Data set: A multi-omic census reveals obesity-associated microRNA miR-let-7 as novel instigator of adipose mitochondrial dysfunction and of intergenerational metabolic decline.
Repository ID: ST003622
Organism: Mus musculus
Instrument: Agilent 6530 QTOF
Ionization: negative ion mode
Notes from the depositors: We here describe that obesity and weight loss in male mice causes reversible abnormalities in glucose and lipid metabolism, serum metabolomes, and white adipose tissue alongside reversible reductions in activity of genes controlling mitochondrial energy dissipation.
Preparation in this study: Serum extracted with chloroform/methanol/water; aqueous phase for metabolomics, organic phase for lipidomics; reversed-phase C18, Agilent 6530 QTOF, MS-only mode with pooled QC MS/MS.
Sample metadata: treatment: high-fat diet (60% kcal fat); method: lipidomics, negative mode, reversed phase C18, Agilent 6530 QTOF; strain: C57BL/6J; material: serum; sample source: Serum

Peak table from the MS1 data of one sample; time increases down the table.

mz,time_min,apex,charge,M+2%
277.186,9.03,1.4e3,-,-
146.972,9.03,1.2e3,-,-
511.348,9.04,1.6e3,-,-
219.005,9.05,1.7e3,-,-
340.124,9.05,1.5e3,-,-
387.207,9.05,1.4e3,-,-
301.007,9.05,1.3e3,-,-
499.032,9.06,1.3e3,-,-
217.122,9.07,2.6e3,-,-
297.083,9.07,1.6e3,-,-
155.005,9.08,3.2e3,-,-
113.071,9.08,2.5e3,-,-
341.110,9.08,2.0e3,-,-
438.965,9.08,1.3e3,-,-
777.006,9.08,1.3e3,-,-
736.681,9.10,2.1e3,1,-
288.023,9.11,1.4e3,-,-
223.140,9.11,2.8e3,-,-
225.018,9.11,1.8e3,-,-
337.228,9.11,1.4e3,-,-
220.998,9.13,2.0e3,-,-
179.057,9.13,1.8e3,-,-
303.000,9.13,1.3e3,-,-
739.689,9.13,1.2e3,-,-
101.001,9.14,2.1e3,-,-
159.076,9.14,2.0e3,-,-
98.941,9.14,1.3e3,-,-
307.025,9.14,1.3e3,-,-
364.976,9.14,1.2e3,-,-
376.101,9.15,2.1e3,-,-
240.978,9.15,1.5e3,-,-
499.167,9.15,1.3e3,-,-
581.030,9.15,1.2e3,-,-
234.979,9.15,1.2e3,-,-
441.254,9.15,1.1e3,-,-
287.994,9.16,1.5e3,-,-
202.029,9.16,1.3e3,-,-
401.136,9.17,1.3e3,-,-
724.994,9.17,1.1e3,-,-
309.174,9.18,2.4e3,-,-
766.982,9.18,1.3e3,-,-
274.965,9.18,1.2e3,-,-
219.006,9.19,1.7e3,-,-
423.128,9.19,1.2e3,-,-
212.098,9.20,1.1e3,-,-
352.213,9.21,1.4e3,-,-
523.007,9.21,1.4e3,-,-
783.022,9.21,1.2e3,-,-
233.030,9.21,1.3e3,-,-
269.245,9.21,1.2e3,-,-
305.164,9.22,2.1e3,-,-
403.119,9.22,1.3e3,-,-
195.082,9.22,1.2e3,-,-
253.031,9.23,1.9e3,-,-
241.216,9.23,1.4e3,-,-
381.227,9.23,1.2e3,-,-
447.029,9.24,2.2e3,-,-
752.712,9.25,2.9e3,1,21
202.028,9.26,1.4e3,-,-
720.685,9.26,1.3e3,-,-
142.114,9.26,1.2e3,-,-
739.698,9.26,1.5e3,-,-
758.676,9.26,1.4e3,-,-
238.999,9.26,1.4e3,-,-
808.736,9.27,1.7e3,-,-
303.001,9.27,1.3e3,-,-
782.722,9.28,2.8e3,1,39
138.021,9.28,1.5e3,-,-
221.001,9.28,1.5e3,-,-
307.023,9.28,1.4e3,-,-
605.004,9.29,1.5e3,-,-
301.008,9.29,1.5e3,-,-
159.111,9.29,1.3e3,-,-
511.017,9.29,1.2e3,-,-
722.699,9.30,2.0e3,1,-
155.028,9.30,1.5e3,-,-
130.943,9.30,1.2e3,-,-
282.977,9.30,1.2e3,-,-
430.155,9.30,1.1e3,-,-
366.999,9.31,1.5e3,-,-
836.698,9.31,1.4e3,1,-
375.177,9.31,1.4e3,-,-
499.169,9.32,1.3e3,-,-
523.001,9.35,1.6e3,-,-
311.169,9.35,1.5e3,-,-
340.124,9.35,1.5e3,-,-
234.975,9.35,1.4e3,-,-
499.035,9.35,1.3e3,-,-
233.029,9.35,1.2e3,-,-
403.004,9.36,2.4e3,-,-
101.001,9.36,2.1e3,-,-
383.171,9.36,1.1e3,-,-
684.979,9.37,1.5e3,-,-
421.156,9.38,1.8e3,-,-
390.002,9.38,1.2e3,-,-
134.046,9.38,1.2e3,-,-
142.115,9.38,1.1e3,-,-
423.129,9.39,1.4e3,-,-
307.024,9.40,1.3e3,-,-
487.305,9.40,1.2e3,-,-
